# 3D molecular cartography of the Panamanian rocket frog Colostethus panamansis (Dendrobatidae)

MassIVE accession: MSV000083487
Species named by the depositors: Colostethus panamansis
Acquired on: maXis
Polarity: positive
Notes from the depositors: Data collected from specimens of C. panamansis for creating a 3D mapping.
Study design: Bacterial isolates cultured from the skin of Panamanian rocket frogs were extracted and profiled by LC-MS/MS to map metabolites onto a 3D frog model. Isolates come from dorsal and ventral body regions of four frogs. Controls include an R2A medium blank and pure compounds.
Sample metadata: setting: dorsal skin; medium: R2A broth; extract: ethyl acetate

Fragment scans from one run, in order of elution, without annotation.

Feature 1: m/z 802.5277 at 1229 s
moz 158.981 h 7; moz 167.994 h 8; moz 184.088 h 6; moz 187.121 h 4; moz 200.147 h 5; moz 210.197 h 6; moz 227.980 h 5; moz 301.241 h 4; moz 403.300 h 4; moz 412.888 h 5; moz 415.260 h 7; moz 427.193 h 4; moz 464.011 h 6; moz 490.927 h 5; moz 495.036 h 4; moz 535.149 h 4; moz 574.563 h 4; moz 575.294 h 4; moz 609.826 h 4; moz 642.421 h 5; moz 643.484 h 5; moz 686.532 h 5; moz 697.266 h 4; moz 707.990 h 4; moz 723.030 h 4; moz 734.539 h 100; moz 735.538 h 40; moz 736.540 h 18

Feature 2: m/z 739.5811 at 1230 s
moz 120.978 h 32; moz 140.076 h 13; moz 146.011 h 9; moz 164.022 h 100; moz 167.159 h 8; moz 167.983 h 9; moz 176.087 h 7; moz 182.032 h 7; moz 225.052 h 7; moz 237.242 h 9; moz 244.952 h 9; moz 262.968 h 8; moz 402.263 h 8; moz 441.269 h 9; moz 457.096 h 10; moz 575.498 h 13; moz 575.557 h 74; moz 576.560 h 38; moz 597.533 h 92; moz 598.543 h 29; moz 599.534 h 14; moz 600.562 h 8; moz 695.518 h 36; moz 696.530 h 11; moz 697.559 h 9; moz 735.525 h 18; moz 736.551 h 28; moz 737.511 h 12

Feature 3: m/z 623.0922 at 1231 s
moz 206.986 h 4; moz 287.981 h 6; moz 289.975 h 6; moz 292.955 h 4; moz 331.036 h 4; moz 331.983 h 15; moz 333.986 h 9; moz 349.999 h 5; moz 351.997 h 6; moz 352.983 h 5; moz 353.992 h 5; moz 374.005 h 5; moz 394.009 h 18; moz 414.029 h 14; moz 416.023 h 13; moz 456.039 h 16; moz 458.036 h 11; moz 476.039 h 17; moz 478.040 h 30; moz 479.039 h 11; moz 496.055 h 5; moz 540.065 h 82; moz 541.025 h 7; moz 541.058 h 11; moz 558.074 h 29; moz 623.097 h 100

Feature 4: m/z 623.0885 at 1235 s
moz 247.955 h 5; moz 269.962 h 5; moz 287.972 h 4; moz 289.968 h 8; moz 290.953 h 4; moz 309.983 h 5; moz 311.974 h 4; moz 331.982 h 11; moz 351.991 h 11; moz 352.975 h 4; moz 353.985 h 4; moz 373.996 h 4; moz 392.009 h 4; moz 394.006 h 21; moz 394.999 h 4; moz 395.999 h 5; moz 414.012 h 14; moz 416.009 h 16; moz 456.029 h 21; moz 458.025 h 6; moz 476.036 h 21; moz 478.032 h 33; moz 540.055 h 95; moz 541.056 h 15; moz 558.065 h 32; moz 559.066 h 4; moz 602.083 h 4; moz 623.089 h 100

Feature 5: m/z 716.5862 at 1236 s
moz 97.108 h 6; moz 109.111 h 6; moz 149.145 h 6; moz 234.946 h 5; moz 237.240 h 12; moz 247.264 h 6; moz 265.277 h 12; moz 280.290 h 14; moz 375.454 h 6; moz 417.278 h 5; moz 426.940 h 5; moz 437.708 h 5; moz 451.409 h 6; moz 476.233 h 5; moz 495.858 h 5; moz 518.144 h 5; moz 527.763 h 6; moz 550.535 h 6; moz 568.523 h 5; moz 572.520 h 5; moz 575.551 h 100; moz 576.558 h 52; moz 577.558 h 19; moz 579.217 h 5; moz 601.086 h 5; moz 607.559 h 7; moz 622.085 h 8; moz 669.519 h 5

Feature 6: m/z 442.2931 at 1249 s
moz 149.041 h 8; moz 182.166 h 7; moz 197.070 h 7; moz 199.127 h 7; moz 206.836 h 7; moz 210.236 h 37; moz 226.084 h 7; moz 228.249 h 9; moz 229.071 h 7; moz 248.923 h 9; moz 250.960 h 11; moz 252.255 h 14; moz 268.066 h 10; moz 270.265 h 100; moz 271.264 h 21; moz 280.174 h 7; moz 282.027 h 8; moz 285.880 h 15; moz 293.147 h 8; moz 295.218 h 7; moz 295.884 h 7; moz 311.087 h 7; moz 311.890 h 10; moz 314.909 h 7; moz 323.132 h 10; moz 341.063 h 9; moz 375.685 h 7; moz 385.927 h 7
